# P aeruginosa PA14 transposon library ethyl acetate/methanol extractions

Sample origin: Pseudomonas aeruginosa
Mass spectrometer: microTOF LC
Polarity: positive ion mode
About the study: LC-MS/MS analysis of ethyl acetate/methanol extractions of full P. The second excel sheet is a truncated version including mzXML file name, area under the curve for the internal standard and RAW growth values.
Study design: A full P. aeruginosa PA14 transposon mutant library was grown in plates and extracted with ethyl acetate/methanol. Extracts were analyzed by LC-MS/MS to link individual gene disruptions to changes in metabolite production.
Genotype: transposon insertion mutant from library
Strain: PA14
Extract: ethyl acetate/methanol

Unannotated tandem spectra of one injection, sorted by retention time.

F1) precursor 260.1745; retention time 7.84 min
95.0463 [183] 115.0608 [236] 130.0633 [191] 134.0627 [259] 145.0546 [267] 146.0620 [145] 147.0730 [999] 148.0796 [252] 159.0706 [145] 161.0575 [198] 162.0703 [183] 172.0798 [236] 175.0671 [778] 176.0753 [229] 186.0973 [320] 188.0758 [328] 202.0854 [275] 247.1551 [153] 258.1625 [183]

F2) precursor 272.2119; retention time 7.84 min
118.0543 [163] 159.0690 [970] 160.0735 [274] 161.0737 [266] 168.0813 [192] 169.0827 [274] 172.0761 [800] 173.0801 [215] 175.0778 [274] 184.0804 [836] 185.0885 [407] 186.0952 [141] 198.0970 [185] 199.0941 [185] 270.1916 [999]

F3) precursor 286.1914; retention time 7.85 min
130.0706 [261] 135.0683 [216] 146.0620 [306] 159.0737 [405] 175.0632 [999] 183.0699 [324] 184.0803 [441] 186.0590 [873] 187.0593 [738] 188.0713 [252] 189.0779 [180] 202.0913 [243] 216.1090 [279] 240.1407 [252] 284.3463 [207]

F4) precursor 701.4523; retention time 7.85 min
97.0641 [895] 217.1034 [437] 230.2483 [624] 244.1479 [562] 478.3163 [541] 615.5013 [395] 632.6188 [520] 688.1362 [999]

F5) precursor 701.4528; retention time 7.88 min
188.0799 [677] 213.1578 [870] 228.1540 [709] 258.1780 [612] 262.1570 [741] 448.7315 [999] 521.2707 [677] 565.3749 [838] 613.2729 [709] 618.3664 [677]

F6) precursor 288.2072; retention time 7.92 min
139.9262 [113] 159.0706 [294] 163.0534 [141] 174.0584 [119] 175.0610 [881] 184.0800 [113] 185.0499 [158] 186.0616 [344] 188.0797 [135] 198.0876 [135] 199.0970 [198] 201.1134 [135] 240.1402 [158] 286.1859 [999]

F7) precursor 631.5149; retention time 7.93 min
136.1072 [63] 240.1205 [94] 268.1533 [67] 279.1962 [61] 286.1514 [49] 306.1348 [110] 320.9536 [58] 362.1969 [180] 363.1938 [54] 418.2496 [281] 419.2565 [119] 472.4642 [81] 473.0325 [90] 474.3105 [999] 475.3143 [209] 476.3239 [63] 515.4506 [54] 530.3776 [844] 531.3790 [312] 532.3649 [40] 560.8516 [54] 586.4339 [429] 587.4467 [198] 588.4458 [76] 629.3992 [49]

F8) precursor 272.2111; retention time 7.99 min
146.0615 [182] 159.0667 [963] 160.0706 [97] 172.0767 [999] 173.0840 [230] 184.0808 [327] 185.0776 [545] 186.0860 [188] 200.1110 [121] 270.2013 [260]

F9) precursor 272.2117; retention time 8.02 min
92.0682 [110] 105.0460 [71] 158.0615 [99] 158.1899 [149] 159.0681 [999] 160.0733 [294] 172.0772 [351] 173.0832 [195] 175.0686 [135] 184.0814 [319] 185.0812 [64] 186.0888 [131] 270.1846 [578] 270.3228 [78]

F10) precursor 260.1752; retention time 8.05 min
130.0627 [328] 146.0613 [319] 147.0766 [134] 148.0866 [160] 159.0707 [613] 162.0614 [252] 172.0705 [286] 175.0658 [999] 176.0773 [185] 177.0900 [210] 186.0642 [529] 188.0791 [370] 202.0903 [160]

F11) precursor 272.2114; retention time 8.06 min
119.8542 [168] 147.0722 [142] 154.0800 [121] 157.0614 [131] 159.0690 [736] 160.0750 [110] 172.0767 [826] 173.0838 [142] 175.0659 [121] 184.0837 [247] 185.0806 [437] 186.0876 [210] 190.1039 [210] 191.0719 [153] 200.1107 [100] 225.1398 [105] 263.9651 [131] 270.1902 [999]

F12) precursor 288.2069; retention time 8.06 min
146.0613 [236] 147.0645 [236] 159.0681 [832] 168.0805 [305] 172.0873 [160] 174.0579 [328] 175.0665 [351] 184.0826 [328] 186.0585 [999] 188.0681 [496] 196.0736 [229] 201.0802 [168] 286.1823 [519]

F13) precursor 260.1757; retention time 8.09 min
118.0813 [118] 146.0535 [139] 147.0740 [170] 159.0683 [397] 162.0612 [309] 175.0614 [999] 176.0708 [237] 186.0852 [242] 188.0702 [263] 189.0769 [108] 214.1257 [113] 258.1529 [242]

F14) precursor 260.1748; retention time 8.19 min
129.0611 [197] 130.0728 [170] 146.0724 [136] 147.0698 [836] 159.0691 [428] 172.0784 [428] 174.0490 [129] 175.0660 [999] 186.0736 [238] 187.0920 [272] 188.0890 [143] 191.0625 [190] 244.1659 [143] 258.1474 [578]

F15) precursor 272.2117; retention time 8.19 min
157.0929 [126] 159.0659 [615] 160.0628 [110] 172.0757 [346] 175.0638 [143] 176.1407 [148] 184.0751 [741] 185.0838 [780] 186.0858 [115] 198.0922 [187] 199.0925 [126] 258.1762 [176] 270.1881 [999]

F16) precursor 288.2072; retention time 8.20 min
146.0567 [224] 158.0611 [151] 159.0644 [434] 170.0608 [145] 171.0681 [224] 172.0784 [145] 174.0490 [296] 175.0646 [612] 176.0690 [256] 186.0533 [191] 188.0720 [388] 189.0764 [197] 198.0954 [131] 200.0740 [151] 201.0761 [171] 202.0988 [197] 214.0973 [138] 285.3416 [164] 286.1826 [999]

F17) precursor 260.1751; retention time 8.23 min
93.0613 [226] 129.0610 [171] 146.0653 [274] 147.0663 [773] 158.0609 [185] 159.0680 [609] 162.0522 [349] 175.0636 [999] 176.0712 [171] 177.0724 [178] 184.1306 [178] 186.0588 [534] 187.0658 [171] 188.0697 [753] 190.1735 [144] 200.1100 [144] 202.1167 [178] 230.1109 [192] 258.0122 [137] 258.1521 [219]

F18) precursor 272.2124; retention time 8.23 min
130.0695 [189] 133.0744 [119] 154.0636 [124] 159.0672 [765] 160.0742 [139] 172.0780 [741] 173.0831 [114] 184.0769 [751] 185.0833 [407] 186.0886 [129] 200.1009 [149] 270.1860 [999]

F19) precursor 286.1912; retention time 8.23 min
132.0470 [337] 146.0632 [765] 158.0529 [428] 159.0936 [298] 173.0831 [285] 174.0489 [298] 175.0668 [661] 186.0624 [999] 187.0658 [337] 188.0742 [661] 198.0952 [324] 201.0850 [544] 214.1251 [246] 216.0977 [389] 230.1206 [298] 259.1910 [272] 264.0988 [298] 268.1751 [376] 270.1831 [350] 284.2011 [480]

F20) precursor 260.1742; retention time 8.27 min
130.0621 [330] 146.0607 [584] 147.0659 [857] 159.0735 [904] 162.0557 [302] 172.0782 [500] 173.0830 [480] 175.0631 [999] 176.0559 [226] 187.0841 [226] 188.0723 [810] 189.0787 [443] 202.0985 [443] 258.1609 [141]

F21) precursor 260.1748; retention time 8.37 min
142.0668 [119] 146.0559 [177] 147.0879 [192] 148.0600 [94] 158.0646 [72] 159.0632 [337] 163.0599 [105] 175.0631 [999] 186.0553 [116] 188.0740 [90] 190.1026 [98] 199.1007 [83] 202.0890 [80] 212.1145 [90] 258.1496 [174]

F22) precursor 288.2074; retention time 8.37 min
147.0712 [99] 156.0873 [120] 159.0681 [178] 162.0603 [183] 174.0652 [173] 175.0589 [999] 176.0724 [225] 186.0537 [628] 189.0757 [146] 200.0823 [115] 213.1090 [110] 286.1784 [669]

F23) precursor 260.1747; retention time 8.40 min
129.0677 [67] 147.0698 [313] 159.0758 [233] 163.0598 [150] 173.0825 [90] 174.0566 [160] 175.0638 [999] 176.0683 [97] 177.0633 [67] 186.0830 [80] 188.0797 [130] 189.0782 [170] 258.1621 [87]

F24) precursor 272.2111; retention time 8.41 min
146.0679 [90] 147.0711 [102] 159.0688 [999] 160.0697 [139] 161.0755 [94] 168.0826 [90] 172.0765 [367] 184.0757 [534] 185.0821 [188] 186.0881 [396] 187.0999 [90] 198.0945 [110] 270.1872 [987]

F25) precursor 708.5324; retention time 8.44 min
122.0971 [20] 226.9501 [26] 242.9320 [19] 301.1563 [19] 307.1106 [77] 363.1668 [37] 369.1237 [26] 371.1717 [22] 378.8867 [22] 383.1380 [151] 384.1472 [77] 439.2025 [455] 440.2025 [185] 441.1910 [19] 495.2621 [999] 496.2613 [351] 497.2692 [76] 498.2838 [22] 499.3088 [24] 551.3257 [549] 552.3250 [302] 553.3482 [54] 607.3879 [752] 608.3905 [254] 609.3925 [133] 663.4492 [354] 664.4464 [145] 665.4667 [41]

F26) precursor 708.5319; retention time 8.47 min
158.9683 [47] 161.1295 [28] 226.9544 [32] 251.0462 [34] 301.1465 [28] 302.2094 [29] 307.1048 [34] 327.0959 [48] 383.1414 [263] 384.1420 [79] 439.2006 [625] 440.2049 [138] 440.3166 [39] 495.0501 [36] 495.2644 [929] 496.2693 [340] 497.2741 [107] 551.3282 [791] 552.3255 [210] 553.3444 [71] 607.3900 [999] 608.3996 [302] 609.4034 [46] 663.4523 [456] 664.4523 [163] 665.4568 [65] 669.4333 [32] 671.4138 [48]

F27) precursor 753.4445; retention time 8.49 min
88.1177 [58] 90.0911 [48] 94.0665 [175] 185.9956 [48] 226.9543 [115] 327.9217 [55] 341.1066 [55] 491.4370 [67] 551.3348 [67] 574.9765 [85] 685.4365 [999] 686.2108 [51] 686.4457 [288] 687.4546 [104] 703.4189 [51]

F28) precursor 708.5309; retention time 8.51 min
158.9685 [54] 226.9552 [34] 307.1275 [35] 327.0685 [41] 376.3124 [54] 383.1598 [34] 419.9336 [37] 439.2065 [237] 440.2085 [78] 494.3105 [54] 495.2646 [999] 496.2700 [385] 497.2743 [110] 551.3284 [566] 552.3273 [120] 553.3410 [71] 607.3886 [409] 608.3948 [269] 609.3749 [24] 663.4547 [298] 664.0511 [29] 664.4506 [108] 664.9043 [37] 665.4417 [27]

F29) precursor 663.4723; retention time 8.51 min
147.1110 [70] 158.9605 [51] 198.1500 [38] 226.9513 [137] 251.0373 [58] 320.8616 [36] 327.0748 [141] 328.0837 [45] 383.1366 [281] 384.1581 [55] 438.8204 [43] 439.2057 [884] 440.2068 [100] 472.9206 [34] 488.0240 [72] 494.5797 [53] 495.2646 [999] 496.2700 [434] 497.2658 [103] 509.4900 [34] 526.2436 [58] 551.3269 [649] 552.3311 [295] 553.3430 [94] 597.4626 [39] 607.3823 [448] 608.3881 [106] 609.3940 [36]

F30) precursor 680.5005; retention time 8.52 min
158.9685 [78] 226.9527 [61] 307.1080 [49] 327.0904 [49] 373.9790 [101] 383.1385 [282] 384.1384 [46] 403.1882 [49] 411.2791 [72] 439.2010 [488] 440.2107 [139] 441.1919 [67] 484.1593 [41] 495.2660 [999] 496.2728 [163] 496.7510 [40] 497.2791 [102] 513.2666 [37] 551.3254 [969] 552.3306 [252] 607.3898 [748] 608.4005 [180] 609.4088 [40] 610.3936 [57] 663.4545 [460] 664.4506 [77] 665.4766 [69] 671.2991 [46]

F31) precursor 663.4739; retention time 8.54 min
189.1653 [44] 251.0609 [26] 307.1171 [24] 308.1188 [24] 327.0817 [139] 335.3520 [29] 363.1814 [35] 383.1497 [203] 384.1385 [79] 385.1516 [40] 439.2048 [659] 440.2044 [196] 441.2149 [51] 494.9354 [24] 495.2650 [999] 496.2690 [233] 497.2660 [28] 498.8428 [31] 499.7971 [22] 551.3295 [857] 552.0830 [21] 552.3356 [172] 553.3544 [58] 607.3902 [243] 608.3998 [100] 609.4067 [39] 663.4707 [40]

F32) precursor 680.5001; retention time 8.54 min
307.0923 [39] 327.0923 [29] 362.9558 [29] 383.1402 [179] 384.1426 [68] 439.2014 [577] 440.2039 [88] 441.2035 [28] 455.0864 [37] 492.8866 [22] 493.4475 [30] 494.8007 [19] 495.2679 [999] 495.5999 [18] 496.2745 [353] 497.2713 [112] 551.3320 [796] 552.1339 [19] 552.3350 [243] 552.5558 [34] 553.3275 [65] 607.3954 [658] 608.4041 [374] 609.3868 [99] 663.4509 [429] 664.4604 [88]

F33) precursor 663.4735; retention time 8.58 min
147.1264 [26] 251.0456 [74] 252.0482 [25] 305.1088 [23] 307.1157 [52] 308.1000 [30] 327.0790 [283] 328.0605 [27] 335.7597 [23] 363.1759 [43] 383.1410 [641] 384.1409 [95] 385.1409 [44] 391.7635 [23] 439.2041 [590] 440.0897 [28] 440.2029 [280] 441.2220 [78] 495.2653 [999] 496.2696 [259] 497.2682 [93] 551.3260 [493] 552.3320 [190] 553.3432 [50] 559.6583 [23] 607.3927 [307] 608.3936 [38] 609.3901 [37]

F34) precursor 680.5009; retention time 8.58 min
215.8644 [102] 251.0574 [99] 259.9109 [76] 271.1909 [88] 327.1036 [68] 337.8537 [54] 338.8034 [54] 383.1428 [277] 439.2075 [538] 440.2104 [122] 495.2662 [957] 496.2752 [410] 551.3250 [999] 552.3229 [390] 553.3343 [105] 607.3909 [846] 608.4003 [252] 609.4012 [59] 663.4475 [252] 664.4487 [187] 665.4519 [150]

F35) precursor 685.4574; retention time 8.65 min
175.1194 [999] 440.2105 [500] 486.2376 [595] 495.2607 [476] 497.2771 [476] 665.4823 [523]

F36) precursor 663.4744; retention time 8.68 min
90.9797 [35] 147.1191 [60] 251.0582 [40] 307.1088 [70] 308.1121 [27] 322.8751 [28] 327.0867 [180] 328.0845 [27] 381.0891 [51] 383.1349 [228] 384.1447 [44] 385.1565 [23] 439.2036 [523] 440.2091 [109] 441.2474 [40] 442.2197 [24] 495.2671 [999] 496.2697 [248] 497.2887 [29] 551.3315 [550] 552.3330 [189] 553.3392 [50] 554.3494 [31] 607.2416 [24] 607.3962 [319] 608.3871 [153] 650.1488 [49] 663.4727 [32]

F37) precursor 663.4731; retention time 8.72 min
226.9515 [40] 251.0477 [123] 251.1588 [81] 327.0777 [151] 363.1738 [38] 383.1376 [531] 384.1547 [54] 439.2018 [737] 440.2130 [168] 441.2008 [40] 495.2661 [999] 496.2731 [398] 497.2773 [97] 510.3397 [63] 551.3300 [793] 552.3347 [184] 553.3442 [42] 553.6584 [38] 607.3948 [373] 608.4053 [83] 661.4599 [57]
